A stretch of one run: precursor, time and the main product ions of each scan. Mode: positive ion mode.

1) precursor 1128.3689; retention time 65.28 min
311.025 4
355.135 8
429.165 7
488.998 4
506.572 6
520.295 4
546.450 7
567.462 6
735.228 3
830.720 4
835.869 6
894.142 10
984.139 6
985.904 6
1005.828 4
1007.068 5
1018.591 5
1019.888 6
1030.863 6
1051.543 12
1052.386 55
1069.094 9
1070.121 10
1076.231 8
1083.825 19
1084.761 100
1111.245 9
1112.072 8

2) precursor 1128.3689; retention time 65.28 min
250.971 3
266.951 5
429.148 10
473.268 5
501.366 3
607.416 3
681.355 4
803.252 3
824.604 3
829.141 6
835.988 4
838.531 4
887.730 3
937.034 4
1014.931 6
1027.714 3
1050.625 17
1051.352 51
1052.438 4
1068.105 4
1069.085 7
1079.313 6
1083.735 100
1092.160 4
1094.441 3
1108.956 4
1110.101 15
1111.152 8

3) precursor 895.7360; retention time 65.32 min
321.202 9
575.529 4
576.522 5
577.557 3
578.501 3
595.577 3
597.534 14
598.612 3
599.513 4
601.540 15
611.468 6
612.523 5
613.509 100
614.545 10
615.512 53
616.524 5
623.559 11
624.592 3
638.766 3
639.511 33
640.517 7
641.528 12
642.548 3
757.728 5
781.721 6
831.729 3
832.791 5
877.771 19

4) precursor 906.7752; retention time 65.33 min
331.165 12
574.581 8
575.670 10
576.587 13
577.619 20
578.593 25
589.535 16
590.611 28
604.635 7
605.483 7
606.641 8
615.483 15
616.544 35
623.610 7
624.572 12
625.516 28
626.634 7
627.641 11
634.529 11
651.506 22
730.810 7
844.869 16
854.740 34
856.818 81
872.757 100
888.817 10
889.782 46
890.826 17

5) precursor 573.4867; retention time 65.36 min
135.015 5
175.161 4
235.209 4
237.140 11
245.248 7
263.167 17
311.208 14
313.278 7
317.219 19
319.192 17
335.222 5
337.232 11
339.250 7
391.420 7
405.416 7
419.416 6
447.310 5
461.411 5
463.448 4
475.450 12
477.413 5
481.448 29
489.365 6
491.397 7
499.478 66
517.468 100
555.504 30
556.452 4

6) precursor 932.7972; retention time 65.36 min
577.625 10
587.665 13
599.623 18
601.581 36
603.640 17
604.574 12
605.474 17
615.637 16
617.608 10
627.758 10
629.593 10
630.606 15
631.635 30
633.597 18
650.733 16
651.724 13
741.726 12
755.707 17
869.860 47
879.792 24
881.772 67
886.680 18
887.782 79
894.802 10
897.884 100
898.985 13
914.802 34
915.876 34

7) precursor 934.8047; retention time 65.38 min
491.433 5
493.546 6
507.441 4
575.540 7
577.672 43
589.502 27
603.629 9
605.599 14
606.557 5
607.521 10
615.556 42
616.506 5
617.592 10
633.668 18
635.647 10
651.563 6
652.545 13
775.856 5
816.735 16
853.821 17
855.934 4
871.791 61
881.801 4
883.860 13
889.807 7
899.914 39
916.804 100
917.790 9

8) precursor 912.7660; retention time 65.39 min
565.504 4
589.496 5
591.522 31
597.516 5
599.532 20
601.528 10
604.546 5
613.534 41
615.487 44
617.521 19
625.563 7
629.535 9
630.586 13
639.526 8
641.557 4
655.597 5
656.522 6
657.579 7
742.653 5
743.612 6
823.800 6
824.699 20
867.801 5
877.774 19
880.815 6
894.827 50
895.781 100
912.763 91

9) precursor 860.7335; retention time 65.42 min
476.499 2
547.538 14
549.558 25
559.444 2
561.509 17
563.593 15
565.469 3
569.602 3
571.573 2
573.539 13
575.571 25
577.646 5
587.523 77
588.721 2
589.557 31
601.623 5
602.744 2
603.576 16
604.580 5
615.518 17
675.687 3
785.822 5
801.752 4
815.692 3
825.757 49
843.034 16
843.782 100

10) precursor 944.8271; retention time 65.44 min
599.542 18
601.541 20
603.529 2
617.515 3
863.779 3
881.793 100
882.571 3
899.736 3
926.830 8

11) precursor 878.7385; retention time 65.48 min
547.521 3
549.534 48
575.540 30
577.592 9
579.498 20
581.508 7
603.652 2
605.513 100
606.547 4
607.532 64
633.546 16
737.663 8
815.895 2
843.751 2
860.877 5
861.736 10

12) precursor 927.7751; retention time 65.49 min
599.467 10
600.582 9
601.575 28
602.577 11
603.801 8
611.736 7
617.650 12
628.437 7
629.579 24
631.646 9
643.623 11
645.659 32
647.568 7
653.610 7
671.597 16
758.745 13
830.859 7
839.760 18
864.715 8
867.942 26
868.896 7
869.879 78
882.989 28
891.927 16
892.914 12
895.898 67
909.803 100
910.815 14

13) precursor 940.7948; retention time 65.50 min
339.189 2
551.567 6
561.583 7
575.591 3
591.571 3
599.519 3
601.632 19
602.510 38
613.479 33
615.503 17
617.558 3
628.508 7
630.591 3
657.572 3
658.511 6
877.815 13
881.651 4
895.669 100
896.574 3
922.795 29
923.812 5

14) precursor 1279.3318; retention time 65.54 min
281.063 7
298.088 14
327.000 19
341.044 100
342.081 29
355.104 25
356.144 46
357.047 23
360.066 7
371.154 53
372.449 42
415.032 6
416.163 8
429.119 85
430.093 39
431.071 18
445.179 46
446.099 8
447.267 9
504.049 14
521.263 11
564.979 8
670.499 17
695.505 6
975.276 13
1051.728 7
1173.135 34
1230.561 5

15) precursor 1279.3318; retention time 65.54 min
269.229 8
281.022 45
282.113 11
295.029 12
324.980 38
326.210 7
327.067 9
340.919 69
341.986 11
355.112 100
356.125 60
371.216 99
372.164 8
429.075 33
430.290 6
445.193 86
446.218 43
503.012 18
504.137 9
519.117 49
593.080 4
701.197 6
818.779 8
896.707 15
1169.194 6
1218.656 9
1261.319 10
1262.239 20

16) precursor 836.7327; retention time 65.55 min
491.524 2
521.591 3
523.559 12
535.498 2
537.513 15
549.552 23
563.523 100
564.208 4
565.538 24
577.584 12
591.560 39
651.584 9
776.664 17
777.674 18
778.682 7
801.742 2
819.026 5
819.793 30

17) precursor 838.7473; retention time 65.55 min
499.515 7
523.487 5
525.463 11
526.565 5
538.482 3
539.533 5
543.607 3
549.578 6
550.516 6
551.555 8
563.501 7
564.485 18
565.469 29
566.470 5
567.492 7
577.594 5
592.532 6
593.511 10
653.547 15
655.610 6
697.685 7
778.647 47
779.628 100
780.611 7
791.564 6
819.722 4
820.796 7
821.692 22

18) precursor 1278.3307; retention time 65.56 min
267.023 11
281.085 21
285.005 3
325.040 19
327.153 5
341.050 68
341.731 4
355.052 64
371.071 71
429.049 100
429.792 5
435.485 6
445.051 65
489.038 3
503.144 19
519.192 18
741.171 4
814.328 6
815.208 5
903.125 3
906.212 3
1038.413 4
1200.311 3
1218.154 3
1243.041 7
1259.008 3
1259.938 16
1261.395 5

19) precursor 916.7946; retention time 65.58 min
317.192 6
573.557 10
575.561 33
577.595 8
589.453 37
590.543 4
591.591 15
599.630 9
600.615 4
601.620 19
603.576 12
614.495 11
615.530 32
616.560 10
617.536 54
618.636 9
619.565 13
631.544 4
633.625 4
635.511 21
637.572 12
661.585 5
853.758 49
870.770 13
871.747 80
881.837 100
898.855 15
899.867 23

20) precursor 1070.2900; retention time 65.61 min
236.993 100
238.002 31
266.976 5
281.074 9
311.044 19
312.123 8
340.950 9
342.081 4
355.009 14
356.115 8
371.051 12
371.995 4
385.109 8
386.141 5
429.111 11
430.134 8
445.211 7
446.180 6
459.182 4
460.212 5
503.079 5
504.209 5
533.214 4
534.219 6
607.162 7
608.199 8
755.347 4
1053.006 4

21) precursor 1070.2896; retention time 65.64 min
236.983 100
237.741 5
250.954 3
267.019 6
280.989 9
311.047 22
324.991 3
340.994 9
355.044 18
371.066 13
385.140 8
429.096 13
445.172 9
459.084 9
503.057 5
519.184 3
533.156 7
607.217 11
681.166 7
755.291 5
1037.499 3
1038.292 6

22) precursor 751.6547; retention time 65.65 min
364.284 15
365.323 17
387.457 10
390.398 15
391.454 13
453.436 14
454.440 10
477.840 15
523.370 10
524.531 38
525.437 9
551.668 12
552.630 58
576.652 20
577.686 9
578.621 19
605.596 9
608.702 14
610.763 8
618.726 12
627.662 100
691.669 9
706.220 11
706.909 18
715.854 12
733.490 53
734.641 48
735.727 11

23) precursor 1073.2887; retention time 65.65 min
149.045 3
207.068 4
223.064 12
224.063 3
237.079 100
238.080 38
239.076 23
277.262 2
283.692 2
311.099 2
354.167 2
367.824 2
397.052 2
445.732 2
538.053 2
551.495 2
654.620 2
709.821 2
855.223 3

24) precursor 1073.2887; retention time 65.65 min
236.991 100
238.049 41
239.034 28
240.046 8
269.008 5
281.003 7
282.040 5
283.026 6
311.018 16
312.120 8
313.077 11
355.109 10
356.094 9
357.005 6
358.075 7
371.074 10
372.126 8
373.161 5
387.139 6
444.930 6
448.103 6
504.129 5
504.988 5
535.275 5
608.290 7
610.093 6
684.249 5
1041.208 8

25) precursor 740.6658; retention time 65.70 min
437.366 10
438.475 13
439.343 22
440.471 26
441.439 24
453.312 7
459.355 27
466.507 10
467.524 16
468.468 11
487.355 14
513.339 11
551.522 10
569.851 9
576.624 11
597.568 11
599.595 100
603.653 7
605.869 13
607.612 24
625.639 13
647.503 7
681.445 77
695.471 23
697.697 19
712.740 10
722.774 36
723.667 21

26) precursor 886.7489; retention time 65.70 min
565.462 15
571.593 4
573.502 18
574.987 4
575.609 48
578.506 5
587.467 26
589.499 40
591.585 8
595.505 6
599.501 8
601.598 11
602.405 3
603.515 10
604.490 7
613.495 56
614.318 3
615.570 30
629.621 8
630.496 10
811.779 10
851.727 94
854.730 4
868.055 4
868.859 19
869.713 100
870.540 3
886.739 21

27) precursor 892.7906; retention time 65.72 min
109.101 11
162.823 7
163.146 8
175.811 9
184.073 100
189.134 7
203.042 7
261.219 12
294.776 9
308.042 8
317.207 11
319.224 13
346.407 7
448.091 8
471.197 8
551.502 13
573.487 33
575.500 13
577.502 27
611.464 13
613.482 14
622.539 8
639.501 12
643.327 7
863.278 7

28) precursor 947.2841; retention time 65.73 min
344.320 9
406.369 11
577.588 10
599.610 19
600.570 10
615.576 8
619.580 14
625.682 6
639.663 18
640.512 6
641.367 6
643.678 6
645.585 17
647.593 9
649.632 16
663.679 6
665.676 17
667.701 25
690.942 10
730.997 8
829.962 9
866.028 10
882.741 10
883.844 100
884.578 8
887.813 22
928.978 44
929.961 18

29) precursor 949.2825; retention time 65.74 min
321.387 31
527.695 15
545.428 12
584.458 13
602.602 10
647.624 22
653.650 21
663.753 16
667.540 21
668.529 44
831.875 30
838.885 22
854.076 14
872.799 33
890.625 33
917.827 22
930.893 38
931.886 100
932.594 26

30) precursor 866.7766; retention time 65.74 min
95.086 5
109.102 6
121.102 4
124.999 5
131.856 3
184.073 100
184.906 2
246.183 3
274.219 6
289.176 3
293.209 4
300.940 3
319.224 12
347.374 3
359.797 2
411.002 3
611.465 12
613.479 7
652.742 3
857.797 3

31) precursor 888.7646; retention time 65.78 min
573.535 16
575.545 69
576.240 4
577.603 4
587.561 3
589.532 100
591.539 61
593.649 2
601.542 27
615.532 58
617.534 72
843.694 8
853.798 5
871.731 88

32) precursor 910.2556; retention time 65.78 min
149.045 95
221.084 81
222.085 30
223.081 37
225.043 58
226.043 23
227.040 28
239.095 42
281.051 42
282.051 25
283.048 31
285.009 33
287.007 28
299.062 47
300.063 27
301.059 36
341.018 41
342.018 33
343.016 53
355.070 67
356.071 65
357.068 100
358.068 40
359.030 66
360.029 44
361.026 80
362.026 24
431.087 30

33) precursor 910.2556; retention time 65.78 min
221.086 3
267.010 6
268.005 4
268.995 5
281.032 9
282.044 8
283.053 9
284.137 3
341.007 16
342.023 15
343.037 25
344.024 7
345.028 6
355.093 31
356.089 25
357.076 43
358.106 19
359.051 13
429.095 39
430.108 49
431.134 100
432.115 49
433.100 38
504.179 3
505.219 9
506.212 4
507.137 5
893.173 12

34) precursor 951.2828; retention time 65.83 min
217.106 100
281.114 23
282.162 36
370.754 27
428.945 50
437.195 60
603.209 26
638.135 33
657.353 26
670.579 73
718.421 38
721.281 70
815.803 17
820.648 40
874.401 17
891.568 22
893.822 46
910.853 13
914.912 42
918.806 38
919.689 38
920.809 71
933.974 69

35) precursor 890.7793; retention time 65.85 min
549.548 5
563.528 9
565.516 3
573.646 4
575.492 60
576.504 20
577.487 29
589.493 34
590.543 21
591.505 100
592.476 16
593.534 27
601.562 8
602.588 5
603.551 49
615.589 9
616.539 21
617.492 52
618.589 12
619.523 20
635.599 5
827.799 3
831.558 4
845.679 11
855.730 81
856.723 4
873.133 18
873.784 50

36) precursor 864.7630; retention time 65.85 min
549.544 8
550.573 2
551.516 5
563.424 14
564.471 9
565.507 33
566.580 3
567.512 2
575.528 5
576.610 7
577.544 71
578.487 5
589.595 4
590.512 13
591.515 100
592.483 14
593.521 16
619.589 4
805.652 7
829.750 9
846.960 4
847.728 24

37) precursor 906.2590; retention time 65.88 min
147.066 4
149.045 49
167.056 11
207.033 4
209.011 3
221.085 63
225.043 39
227.023 2
239.095 28
266.999 6
281.052 40
285.010 33
295.103 5
299.062 45
326.966 3
341.018 58
344.977 9
355.070 100
359.029 87
400.985 15
415.037 17
418.996 8
429.089 29
475.004 5
489.056 2

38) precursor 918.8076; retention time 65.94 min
573.482 9
575.508 7
577.603 8
591.565 3
599.539 11
601.519 5
603.673 6
617.641 4
837.830 4
855.751 100
856.553 3
873.808 2
900.768 19
918.805 19

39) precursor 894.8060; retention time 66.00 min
319.159 6
549.540 78
551.536 22
574.598 3
575.550 100
576.569 4
577.560 91
578.504 7
579.523 4
593.546 6
595.607 2
599.545 9
603.568 10
611.490 7
612.570 4
613.508 23
614.474 3
621.626 2
625.653 3
637.559 5
638.608 5
639.554 32
813.926 2
831.017 3
831.799 54
849.866 2
876.890 5
894.803 89

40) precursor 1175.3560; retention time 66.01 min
149.045 2
163.060 6
223.064 7
225.043 3
237.079 100
238.080 22
239.076 14
281.052 2
299.062 3
311.099 6

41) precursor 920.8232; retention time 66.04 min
126.162 12
184.074 22
197.065 12
199.057 13
211.990 13
319.225 100
320.229 38
547.624 12
622.013 14
637.473 51
638.484 99
639.497 35
640.502 100
709.694 16
719.347 14

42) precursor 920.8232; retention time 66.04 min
573.525 2
574.631 3
575.562 81
576.865 3
577.582 39
578.640 2
593.642 6
600.680 2
601.566 49
603.585 34
604.565 3
619.625 8
637.546 4
638.550 5
639.522 6
640.595 5
839.828 5
856.579 4
857.816 100
875.924 5
902.911 9

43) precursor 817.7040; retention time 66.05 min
184.039 100
185.027 19
186.004 6
561.520 3
798.816 9
799.767 18

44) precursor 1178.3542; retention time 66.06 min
149.045 3
163.061 7
207.031 2
221.084 3
223.063 6
224.064 3
237.079 100
238.080 35
239.076 34
240.077 5
281.049 2
311.098 3
312.100 2
313.097 3

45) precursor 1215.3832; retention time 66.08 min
497.709 31
603.574 81
633.531 43
673.639 15
781.873 22
865.988 85
1028.071 47
1052.154 14
1082.012 32
1115.015 9
1116.084 53
1135.988 18
1146.081 22
1179.256 17
1196.920 59
1198.042 100

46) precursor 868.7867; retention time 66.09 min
184.006 20
293.175 5
321.268 4
523.511 29
549.525 93
550.565 9
551.533 100
552.550 4
577.570 15
578.561 10
579.575 12
585.537 4
586.501 6
587.523 20
594.639 4
597.507 10
598.721 4
599.495 8
611.596 11
612.512 16
613.539 42
614.620 4
615.598 11
625.684 6
641.492 4
683.765 4
805.753 24
850.888 11

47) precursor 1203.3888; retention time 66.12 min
285.197 5
342.044 9
356.169 5
429.256 7
536.100 7
577.771 17
756.464 6
793.581 4
796.567 14
806.670 10
835.658 8
845.804 18
904.171 19
909.521 8
922.413 7
967.851 6
971.179 9
985.949 10
1024.276 5
1027.531 4
1084.914 4
1118.922 4
1125.218 17
1126.405 100
1127.115 8
1160.071 8
1168.195 9
1186.102 12

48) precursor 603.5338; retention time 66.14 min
135.028 4
149.097 5
151.104 2
163.164 2
165.078 3
175.157 2
177.051 2
245.231 2
247.204 13
263.160 8
265.200 49
266.186 2
267.237 4
319.247 13
320.244 2
321.236 12
323.398 2
339.233 15
341.329 5
510.565 2
511.581 4
528.479 5
529.512 16
546.531 8
547.510 10
584.640 3
585.637 5
603.542 100

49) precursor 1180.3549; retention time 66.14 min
149.045 3
163.061 9
165.058 3
223.062 7
224.062 4
225.056 4
237.079 100
238.080 48
239.076 62
240.077 18
241.073 8
311.100 3
313.099 3
314.095 2

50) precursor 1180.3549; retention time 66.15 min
909.278 3
1129.288 2
1130.746 30
1131.386 100

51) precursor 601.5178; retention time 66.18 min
135.025 4
149.056 4
163.180 5
245.190 10
247.222 6
263.222 20
265.220 22
301.274 4
317.302 4
319.254 30
321.287 8
335.281 4
337.271 7
339.314 16
405.415 4
415.397 3
419.379 5
433.397 5
447.445 6
475.531 5
489.455 9
503.478 9
505.480 4
509.503 23
517.535 4
527.540 68
545.549 100
583.561 24

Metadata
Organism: Mus musculus
Instrument: LTQ Orbitrap Velos Pro
Study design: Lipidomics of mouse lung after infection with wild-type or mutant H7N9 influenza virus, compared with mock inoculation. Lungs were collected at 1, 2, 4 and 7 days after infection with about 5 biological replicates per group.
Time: 1 days
Method: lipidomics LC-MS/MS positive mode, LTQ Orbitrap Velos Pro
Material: lung
Project: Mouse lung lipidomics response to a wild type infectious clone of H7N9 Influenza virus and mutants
